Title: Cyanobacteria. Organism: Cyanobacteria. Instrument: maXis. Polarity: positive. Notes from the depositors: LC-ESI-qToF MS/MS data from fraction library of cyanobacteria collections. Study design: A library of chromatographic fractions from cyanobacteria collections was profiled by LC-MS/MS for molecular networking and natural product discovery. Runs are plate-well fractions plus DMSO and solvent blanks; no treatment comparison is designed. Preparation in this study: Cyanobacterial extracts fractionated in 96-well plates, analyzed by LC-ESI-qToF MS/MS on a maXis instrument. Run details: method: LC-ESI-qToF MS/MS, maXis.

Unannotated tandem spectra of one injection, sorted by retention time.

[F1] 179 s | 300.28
s 30-100% | 300.28
w 0-10% | 101.00, 128.97, 135.05, 140.14, 141.14, 155.15, 162.97, 171.13, 180.98, 209.16, 210.15, 220.93, 221.94, 223.95, 224.13, 233.17, 235.17, 239.22, 243.71, 254.41, 257.24, 257.98, 259.06, 263.74, 264.23, 270.42, 275.26, 276.26, 277.05, 292.25, 297.29, 298.33, 298.65, 300.12, 300.58

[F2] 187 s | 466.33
s 30-100% | 412.28, 430.29
m 10-30% | 337.25, 413.29, 431.29
w 0-10% | 81.72, 119.09, 147.12, 157.10, 158.08, 180.99, 186.14, 197.97, 199.15, 201.17, 209.05, 209.13, 215.18, 227.14, 241.15, 245.20, 266.19, 319.23, 332.94, 338.25, 345.64, 399.69, 414.29, 415.28, 432.10, 432.29, 440.66, 444.05, 448.30, 463.12, 466.31

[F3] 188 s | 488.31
s 30-100% | 488.30
w 0-10% | 164.92, 197.98, 205.07, 205.13, 222.91, 239.09, 249.17, 254.10, 265.17, 304.89, 318.12, 321.89, 341.14, 347.99, 350.88, 354.99, 361.09, 362.15, 368.01, 375.17, 377.86, 394.02, 400.00, 404.98, 409.09, 413.02, 413.57, 445.52, 459.79, 466.32, 466.97, 470.28, 474.27, 485.07, 486.36

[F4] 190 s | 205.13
s 30-100% | 178.12, 205.13
w 0-10% | 50.15, 98.09, 119.00, 124.02, 132.90, 134.98, 141.09, 147.54, 149.55, 153.44, 155.84, 162.97, 163.98, 164.97, 166.97, 175.07, 178.03, 179.12, 180.98, 184.54, 185.01, 187.11, 196.13, 205.07, 205.18

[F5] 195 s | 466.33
s 30-100% | 412.28, 413.29, 430.29
m 10-30% | 337.25, 431.30, 448.30
w 0-10% | 158.08, 199.15, 209.13, 213.16, 227.14, 319.24, 338.25, 414.29, 432.30, 449.31, 466.32

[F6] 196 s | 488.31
s 30-100% | 488.30
w 0-10% | 121.10, 147.00, 168.92, 248.93, 292.70, 353.19, 360.59, 365.54, 404.88, 406.96, 412.28, 412.44, 413.23, 413.27, 414.27, 415.27, 418.56, 450.33, 452.27, 453.28, 467.45, 468.24, 470.29, 471.27, 471.31, 473.31, 473.46, 487.98, 488.22

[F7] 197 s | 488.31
s 30-100% | 488.30
m 10-30% | 413.26
w 0-10% | 101.10, 148.92, 224.06, 227.09, 237.10, 248.89, 289.96, 318.49, 381.54, 414.26, 415.26, 417.19, 430.31, 431.28, 437.00, 467.30, 470.28, 471.07, 471.28, 485.79

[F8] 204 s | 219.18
s 30-100% | 219.17
m 10-30% | 203.14
w 0-10% | 60.24, 98.97, 100.19, 114.09, 122.06, 133.10, 134.95, 135.05, 139.96, 143.98, 145.06, 145.10, 146.94, 157.09, 159.75, 161.09, 161.13, 162.97, 171.12, 172.04, 173.13, 174.99, 178.92, 180.95, 180.99, 188.04, 191.09, 197.60, 199.15, 200.92, 201.01, 217.11, 219.00, 219.09

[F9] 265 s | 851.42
s 30-100% | 437.19, 438.19
m 10-30% | 439.20
w 0-10% | 436.91, 439.14, 440.19, 448.60, 453.18, 652.72, 732.43, 754.03, 851.40

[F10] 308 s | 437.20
s 30-100% | 437.19
m 10-30% | 288.92
w 0-10% | 57.17, 222.08, 224.60, 273.02, 294.89, 310.99, 325.27, 326.22, 349.93, 360.25, 363.54, 367.91, 382.49, 386.63, 395.10, 435.18, 437.25

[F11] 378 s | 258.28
s 30-100% | 258.28
m 10-30% | 256.30
w 0-10% | 57.06, 59.45, 67.17, 87.10, 109.10, 110.02, 121.00, 121.10, 133.09, 135.05, 151.11, 156.06, 163.94, 189.16, 223.17, 229.15, 240.27, 246.05, 254.66, 256.14, 256.27, 258.17, 258.23

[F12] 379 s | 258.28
s 30-100% | 258.28
m 10-30% | 256.30
w 0-10% | 57.08, 93.07, 111.05, 120.99, 139.11, 142.97, 145.10, 165.17, 165.98, 168.99, 188.99, 192.97, 198.10, 204.49, 216.92, 219.10, 224.20, 226.52, 234.94, 239.12, 240.27, 242.15, 248.94, 256.26

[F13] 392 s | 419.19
s 30-100% | 419.18
m 10-30% | 198.99, 350.89, 419.24
w 0-10% | 107.96, 114.34, 148.67, 223.13, 262.08, 283.01, 288.92, 305.25, 306.19, 309.16, 311.14, 325.17, 326.87, 338.24, 339.90, 346.52, 369.43, 389.87, 417.28, 419.31

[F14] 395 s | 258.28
s 30-100% | 256.30, 258.28
w 0-10% | 89.52, 95.09, 104.33, 105.07, 112.69, 118.92, 121.10, 127.96, 130.96, 137.10, 145.03, 149.07, 159.13, 163.70, 166.03, 166.17, 189.16, 197.02, 200.09, 203.11, 216.20, 224.11, 226.29, 234.94, 241.30, 255.95, 256.26, 258.14

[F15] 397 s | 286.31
s 30-100% | 286.31
m 10-30% | 284.29
w 0-10% | 129.09, 142.13, 146.12, 160.07, 169.03, 187.17, 197.15, 217.11, 249.19, 269.19, 274.44, 284.23, 284.33

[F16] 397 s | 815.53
s 30-100% | 815.51
m 10-30% | 467.20, 762.28
w 0-10% | 158.96, 226.96, 319.23, 358.95, 383.91, 435.17, 586.88, 672.24, 672.72, 712.65, 716.79, 718.19, 730.80, 735.37, 750.79, 772.92, 811.48, 813.42, 815.64, 815.89

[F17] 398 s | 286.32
s 30-100% | 286.31
m 10-30% | 153.12, 284.29
w 0-10% | 134.63, 170.15, 171.99, 220.93, 249.18, 251.24, 268.29, 271.20

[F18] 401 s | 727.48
s 30-100% | 727.46
w 0-10% | 183.09, 216.92, 226.95, 235.14, 357.11, 390.25, 429.95, 436.23, 450.77, 458.98, 463.24, 505.93, 552.79, 564.78, 565.84, 597.16, 603.54, 617.06, 619.07, 621.28, 622.75, 655.39, 658.16, 658.28, 677.38, 681.80, 685.42, 686.46, 724.03

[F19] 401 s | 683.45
s 30-100% | 683.43
w 0-10% | 69.50, 107.97, 132.99, 200.10, 226.95, 304.15, 331.17, 391.17, 393.88, 450.85, 516.76, 523.77, 546.83, 597.34, 611.78, 639.17, 663.45, 683.74

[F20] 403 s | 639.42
s 30-100% | 639.41
m 10-30% | 226.95
w 0-10% | 170.09, 200.09, 206.92, 217.12, 287.15, 361.18, 363.20, 456.14, 457.61, 507.84, 538.79, 619.44, 639.08

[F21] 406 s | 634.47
s 30-100% | 226.95, 234.90, 247.21, 248.93, 275.24, 305.18, 309.19, 355.23, 362.93, 375.19, 430.91, 430.94, 442.99, 493.35, 498.81, 631.42, 634.45

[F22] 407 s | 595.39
s 30-100% | 595.38
w 0-10% | 133.09, 155.07, 156.08, 243.95, 301.14, 323.91, 362.85, 390.40, 392.93, 398.87, 419.86, 419.89, 424.90, 428.85, 489.83, 492.80, 509.27, 510.29, 516.11, 529.85, 534.82, 536.53, 549.48, 551.53, 553.08, 555.96, 574.02, 578.80, 581.77, 592.32, 592.44, 593.84, 595.15, 595.48, 595.56

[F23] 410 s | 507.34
s 30-100% | 507.33
m 10-30% | 421.21
w 0-10% | 155.07, 156.07, 192.94, 223.31, 226.96, 276.13, 336.93, 379.18, 381.18, 381.46, 394.87, 422.22, 423.24, 435.24, 504.37

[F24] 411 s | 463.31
s 30-100% | 463.30
w 0-10% | 125.06, 127.03, 156.07, 158.96, 187.13, 199.11, 226.95, 235.13, 307.90, 308.91, 328.95, 347.80, 348.74, 364.18, 373.30, 378.87, 381.12, 384.16, 385.22, 398.78, 414.22, 432.03, 438.01

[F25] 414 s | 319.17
s 30-100% | 319.16, 319.22
m 10-30% | 317.12
w 0-10% | 205.09, 235.91, 239.96, 244.26, 260.86, 310.10, 317.20, 317.27, 319.12

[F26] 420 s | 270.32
s 30-100% | 270.31
w 0-10% | 120.95, 155.10, 174.90, 179.15, 190.17, 203.44, 227.07, 228.14, 244.02, 244.92, 251.20, 257.70

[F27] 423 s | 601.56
s 30-100% | 332.23, 334.23, 601.54
m 10-30% | 128.95, 129.99, 133.08, 158.96, 226.95, 230.10, 268.29, 278.17, 288.18, 301.27, 330.21, 331.22, 333.24, 355.26, 447.14, 477.36, 481.83, 489.00, 490.86, 496.88, 522.17, 525.81, 546.79, 558.77, 559.63, 567.84, 568.04, 573.84, 598.39
w 0-10% | 330.93, 601.47

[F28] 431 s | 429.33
s 30-100% | 429.32
m 10-30% | 158.96, 226.95
w 0-10% | 95.18, 162.94, 200.06, 214.92, 226.89, 238.19, 278.89, 294.94, 362.93, 387.18, 388.50, 393.12, 394.25, 416.23, 426.24, 426.47, 427.30, 427.45, 429.23, 429.41

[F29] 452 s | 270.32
s 30-100% | 270.31
m 10-30% | 158.96
w 0-10% | 126.14, 145.40, 149.09, 170.13, 177.16, 179.03, 186.95, 190.00, 198.99, 202.98, 209.58, 223.13, 223.21, 223.96, 268.26, 270.19, 270.28

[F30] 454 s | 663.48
s 30-100% | 663.46
m 10-30% | 226.95, 608.38
w 0-10% | 132.98, 148.70, 157.18, 158.97, 162.90, 216.91, 277.14, 278.89, 292.96, 307.12, 355.10, 383.15, 439.17, 462.87, 469.85, 505.38, 508.87, 511.85, 517.26, 530.85, 588.21, 596.81, 607.39, 616.27, 617.99, 625.01, 628.40, 634.90

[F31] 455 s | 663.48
s 30-100% | 663.46
w 0-10% | 158.96, 200.95, 216.92, 243.95, 246.62, 256.97, 262.92, 268.97, 269.86, 269.96, 278.20, 301.17, 301.22, 312.93, 327.24, 363.17, 365.20, 369.11, 373.44, 439.00, 439.20, 447.90, 495.27, 496.28, 496.56, 498.91, 540.75, 551.32, 551.38, 566.31, 602.79, 604.77, 607.40, 608.40, 663.37

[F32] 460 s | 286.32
s 30-100% | 286.31
m 10-30% | 284.33
w 0-10% | 51.83, 101.05, 101.95, 122.06, 155.11, 156.14, 165.46, 172.30, 173.21, 181.16, 195.95, 208.14, 220.94, 221.06, 227.08, 256.14, 259.13, 268.30, 269.30, 274.23, 284.29

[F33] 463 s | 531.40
s 30-100% | 531.39
m 10-30% | 226.95
w 0-10% | 125.13, 132.98, 189.05, 197.23, 223.03, 224.61, 235.13, 241.14, 243.94, 258.11, 277.17, 279.21, 322.90, 350.17, 353.65, 403.91, 418.27, 430.92, 466.21, 492.25, 493.02, 496.35, 496.85, 498.50, 502.88, 512.01, 531.53, 531.68

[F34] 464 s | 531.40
s 30-100% | 531.39
m 10-30% | 226.95
w 0-10% | 133.09, 149.00, 326.90, 330.91, 349.18, 386.17, 392.95, 398.89, 446.32, 469.82, 482.82, 494.09, 531.16

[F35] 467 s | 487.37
s 30-100% | 487.36
w 0-10% | 82.74, 196.10, 204.71, 216.92, 235.13, 267.12, 376.87, 386.41, 391.22, 392.82, 467.11, 484.83, 485.12, 485.23, 487.10, 487.23, 487.47, 487.55

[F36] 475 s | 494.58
s 30-100% | 494.56
m 10-30% | 226.95
w 0-10% | 158.98, 188.60, 274.90, 277.86, 288.92, 289.93, 299.43, 356.31, 356.91, 362.16, 362.93, 387.23, 398.23, 424.90, 426.12, 449.32, 461.11, 471.26, 478.49, 479.37, 490.81, 491.24, 494.82

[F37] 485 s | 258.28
s 30-100% | 256.26, 258.28
w 0-10% | 47.31, 47.61, 52.86, 97.06, 102.09, 112.90, 124.00, 132.97, 134.08, 139.11, 159.06, 159.99, 160.97, 160.99, 163.03, 164.54, 171.98, 175.96, 185.63, 192.18, 201.02, 207.18, 234.96, 240.27

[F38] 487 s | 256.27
s 30-100% | 256.26
w 0-10% | 56.18, 82.58, 84.57, 88.87, 100.43, 102.09, 102.20, 111.12, 113.06, 115.96, 116.11, 121.74, 135.32, 142.99, 153.14, 161.38, 165.17, 175.14, 178.98, 179.92, 182.99, 184.98, 188.98, 208.97, 214.91, 217.09, 220.19, 234.11, 237.18, 245.45, 250.93, 254.13, 254.22, 255.87, 256.13

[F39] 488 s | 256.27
s 30-100% | 256.26
w 0-10% | 75.89, 98.85, 133.97, 142.02, 163.08, 182.96, 185.91, 188.97, 189.16, 195.16, 197.49, 197.91, 200.32, 203.99, 205.01, 206.14, 206.69, 207.03, 208.95, 214.92, 223.02, 230.88, 235.99, 238.29, 238.94, 248.16, 256.07, 256.11, 256.29

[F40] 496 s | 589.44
s 30-100% | 589.43
w 0-10% | 50.40, 226.95, 241.63, 257.18, 288.93, 301.18, 305.92, 306.18, 319.20, 330.91, 378.35, 403.25, 428.87, 448.09, 451.26, 466.75, 486.76, 507.17, 534.10, 555.35, 556.86, 568.92, 571.11, 578.35, 579.77, 586.47, 587.37, 589.52
